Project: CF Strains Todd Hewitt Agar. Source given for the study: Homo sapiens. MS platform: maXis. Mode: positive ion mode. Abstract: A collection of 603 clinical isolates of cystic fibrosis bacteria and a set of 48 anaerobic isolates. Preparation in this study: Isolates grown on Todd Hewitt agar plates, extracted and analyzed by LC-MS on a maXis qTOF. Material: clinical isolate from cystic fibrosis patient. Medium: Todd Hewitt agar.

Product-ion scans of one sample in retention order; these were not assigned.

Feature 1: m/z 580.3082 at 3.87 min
120.078:93 138.050:127 159.092:67 181.067:65 181.131:60 184.109:61 187.111:64 229.112:84 229.154:109 230.114:74 230.139:96 244.128:126 245.091:152 252.102:71 293.080:60 336.187:165 406.206:97 432.254:64 433.239:462 434.241:151 511.241:77 580.309:999

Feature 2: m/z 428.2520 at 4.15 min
169.134:219 172.113:171 197.127:159 199.107:208 201.122:208 229.156:335 236.138:162 263.074:141 263.140:835 273.140:157 296.194:288 298.176:542 299.179:159 352.225:146 361.191:187 362.198:151 368.273:152 369.249:233 379.229:209 395.268:226 397.242:999 398.248:238

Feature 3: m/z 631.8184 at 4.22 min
167.118:142 177.954:153 212.094:153 229.153:527 230.113:999 231.115:188 245.130:282 317.143:135 328.194:142 338.243:162 344.176:194 365.217:217 392.084:138 404.214:135 412.198:136 447.736:135 459.255:135 467.711:140 609.327:153 611.347:147 629.372:162 630.062:159

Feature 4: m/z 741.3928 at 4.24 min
120.083:153 132.081:146 183.114:184 183.153:155 213.108:168 226.119:146 229.154:257 241.124:246 245.130:142 251.124:151 253.118:206 259.092:160 292.138:202 337.223:235 390.185:144 428.221:144 434.152:144 455.670:177 538.244:144 581.899:153 629.329:186 741.391:999

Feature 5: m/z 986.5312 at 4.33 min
159.096:136 160.816:139 205.076:132 229.150:196 337.234:130 365.219:150 365.280:178 383.219:167 409.245:150 440.243:136 480.282:999 481.281:191 482.251:136 556.259:165 724.411:317 725.405:172 758.421:132 846.855:165 871.472:264 887.586:152 984.496:132 986.535:620

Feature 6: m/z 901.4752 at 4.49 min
108.957:179 168.068:176 184.067:179 245.119:171 264.126:179 267.081:205 311.181:168 343.134:171 376.181:191 383.161:197 383.229:999 383.316:202 384.230:259 391.195:176 399.204:194 458.786:171 563.286:168 627.350:184 628.357:277 685.262:171 727.258:179 901.480:313

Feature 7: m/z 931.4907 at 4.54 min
185.086:145 217.139:232 229.162:197 305.153:134 365.211:184 366.215:142 383.229:999 384.233:241 385.878:147 414.170:131 553.281:134 627.349:311 627.560:145 642.992:129 693.111:131 698.203:147 703.423:131 723.949:129 769.339:145 773.076:138 790.406:160 931.488:436

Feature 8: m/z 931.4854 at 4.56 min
45.917:147 143.118:140 200.079:180 229.155:163 287.135:154 326.163:140 326.215:170 328.123:136 383.227:999 384.204:140 384.233:380 403.211:131 427.185:154 583.272:152 623.052:131 627.350:370 631.780:129 702.659:154 766.259:150 773.773:152 849.936:131 931.484:210

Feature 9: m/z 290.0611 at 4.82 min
95.016:180 140.116:169 153.002:160 158.055:169 159.066:248 161.018:155 179.060:799 181.077:308 185.078:153 207.054:914 208.057:410 219.020:448 225.067:686 237.031:999 238.040:243 247.046:162 253.043:281 255.044:920 263.009:205 273.056:724 274.056:178 287.038:218

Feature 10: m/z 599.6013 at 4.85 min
86.090:163 133.065:165 169.098:148 207.054:351 207.091:226 225.065:999 226.070:276 245.138:160 296.217:160 356.064:151 360.190:686 378.058:179 383.270:177 384.046:219 387.050:271 415.049:155 429.720:165 470.222:205 497.293:160 509.105:148 523.078:172 527.060:309

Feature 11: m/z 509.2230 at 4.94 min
86.094:151 130.085:147 168.084:130 174.074:185 174.132:135 187.068:156 198.080:139 201.132:126 213.119:124 244.142:154 247.040:139 253.042:147 254.060:143 276.159:133 284.138:168 284.882:130 285.167:999 286.169:223 321.017:156 340.986:145 370.213:139 453.289:130

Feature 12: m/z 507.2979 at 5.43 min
128.072:94 130.998:107 131.036:104 186.128:98 187.166:93 204.021:91 210.068:89 214.046:79 229.156:79 233.034:83 238.144:90 244.174:91 250.190:82 264.135:220 265.138:98 266.148:999 269.977:90 284.162:142 301.005:97 328.991:97 336.997:101 368.036:106

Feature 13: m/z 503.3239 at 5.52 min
149.016:58 149.098:58 159.101:60 178.224:77 211.084:58 213.017:62 242.153:102 244.169:999 245.169:215 246.175:68 259.923:73 260.125:60 260.164:779 260.194:63 260.956:59 261.169:239 262.046:65 291.177:90 308.124:58 318.905:65 331.198:80 371.032:68

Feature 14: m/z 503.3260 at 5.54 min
112.075:43 115.897:45 181.198:50 185.037:54 186.128:41 201.034:59 231.008:52 239.124:45 242.156:70 244.170:999 245.170:174 246.172:66 246.983:41 260.163:525 260.214:47 261.170:90 298.029:43 323.197:41 323.236:45 339.080:62 406.230:50 430.168:43

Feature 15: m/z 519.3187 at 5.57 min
115.015:68 129.100:64 137.008:65 167.023:62 177.079:69 196.990:74 208.021:61 219.006:79 223.968:71 244.944:77 259.731:75 260.165:999 261.166:170 270.790:104 280.906:62 285.036:63 309.101:72 343.973:71 350.050:65 350.981:66 364.053:64 403.199:79

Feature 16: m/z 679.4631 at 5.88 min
148.039:143 217.110:136 270.866:113 295.204:113 304.200:111 334.167:104 351.723:125 424.207:120 442.870:118 453.183:109 454.195:138 483.797:118 497.022:129 499.933:104 500.284:125 530.203:143 530.986:127 547.266:136 568.327:127 588.020:120 675.333:111 679.459:999

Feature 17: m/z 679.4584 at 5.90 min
98.061:126 138.125:115 142.066:100 229.150:141 240.133:152 326.971:118 392.076:100 416.045:126 423.089:98 431.035:107 437.202:113 461.976:118 479.138:109 487.402:141 503.018:102 535.043:109 551.884:126 565.571:104 574.532:133 657.000:107 664.373:115 679.459:999

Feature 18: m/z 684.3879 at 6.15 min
270.184:999 271.187:240 272.194:51 437.193:114 438.200:75

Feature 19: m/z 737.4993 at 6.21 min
84.059:112 129.103:100 130.105:115 131.000:92 191.106:94 218.152:135 222.154:94 230.118:104 242.184:95 247.071:120 272.212:99 316.160:104 323.303:222 343.163:100 347.163:128 389.342:100 437.190:526 438.192:155 537.014:100 612.508:99 657.990:110 737.502:999

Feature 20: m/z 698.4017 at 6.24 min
105.017:89 157.104:96 158.984:126 228.069:116 259.315:116 272.196:100 275.120:100 277.168:91 284.202:999 285.204:175 286.182:159 301.202:87 333.213:96 373.748:112 377.976:100 434.994:87 437.188:240 458.012:87 496.570:102 512.970:98 544.971:87 589.159:119

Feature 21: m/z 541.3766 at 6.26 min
270.184:734 271.188:157 272.200:999 272.239:42 273.204:154

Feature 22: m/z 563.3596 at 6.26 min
71.007:61 97.101:61 137.029:62 201.008:68 219.110:82 237.976:63 265.980:59 284.203:106 292.167:365 293.171:181 293.206:60 294.180:999 294.887:55 295.017:59 295.184:298 296.155:76 302.092:68 312.192:58 319.004:56 356.980:74 374.990:65 446.290:70

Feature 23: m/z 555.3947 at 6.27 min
160.078:42 223.157:47 238.154:56 251.104:51 251.935:46 263.132:43 264.304:40 270.182:459 270.220:59 271.188:123 272.199:522 273.201:145 278.958:41 284.200:999 285.204:209 435.284:43 437.232:43

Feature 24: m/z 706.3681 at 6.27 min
151.007:105 176.068:69 190.041:78 192.797:83 198.054:101 213.125:83 229.150:86 272.196:94 303.119:101 372.170:72 379.945:76 392.175:76 414.672:69 437.119:89 437.192:999 437.250:225 438.197:261 450.702:105 496.964:108 582.283:70 657.220:76 688.816:70

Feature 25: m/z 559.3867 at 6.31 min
159.075:71 163.962:73 165.128:65 208.963:74 224.987:73 245.128:70 258.979:75 259.719:79 266.123:85 270.184:426 270.229:71 272.200:999 273.202:229 286.176:74 288.150:82 288.196:812 289.200:215 292.163:74 395.449:75 409.978:69 468.254:74 517.143:70

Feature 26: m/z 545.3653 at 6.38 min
119.080:114 129.100:82 131.000:124 149.011:85 169.015:99 195.047:90 202.056:94 206.265:87 249.144:82 260.145:100 270.183:94 270.791:119 272.199:999 272.268:95 273.201:216 302.272:82 321.007:127 328.851:84 343.252:99 388.899:109 504.514:112 545.367:425

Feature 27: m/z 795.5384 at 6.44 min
131.000:128 175.046:139 175.130:189 245.113:139 342.034:153 457.199:136 500.858:114 529.965:128 538.050:125 538.959:120 557.460:259 557.808:122 615.034:106 666.995:136 689.082:186 697.210:117 711.047:103 739.068:150 751.026:109 775.167:103 792.392:106 795.538:999

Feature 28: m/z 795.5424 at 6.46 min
84.047:107 147.117:89 149.011:84 176.131:92 206.019:128 206.971:87 233.128:89 339.018:86 370.905:84 383.986:94 426.310:123 474.390:98 525.822:87 607.219:89 609.490:100 653.026:84 657.826:116 668.931:105 690.308:86 737.927:86 791.350:98 795.541:999

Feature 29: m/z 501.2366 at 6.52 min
164.928:115 224.069:115 232.070:135 234.118:111 282.070:131 283.083:147 294.986:113 298.170:123 317.142:653 318.142:147 335.152:999 336.161:171 353.168:630 354.127:143 364.053:121 370.140:115 402.832:125 405.393:157 407.178:143 409.189:912 410.198:256 411.202:113

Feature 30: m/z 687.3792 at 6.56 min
130.132:113 135.005:167 288.207:118 312.944:120 317.285:118 335.152:122 337.160:116 352.943:118 353.166:202 354.175:131 395.062:131 402.413:116 409.189:999 410.190:202 411.188:207 413.180:136 456.724:116 533.826:125 537.060:147 540.220:136 594.066:131 663.944:145
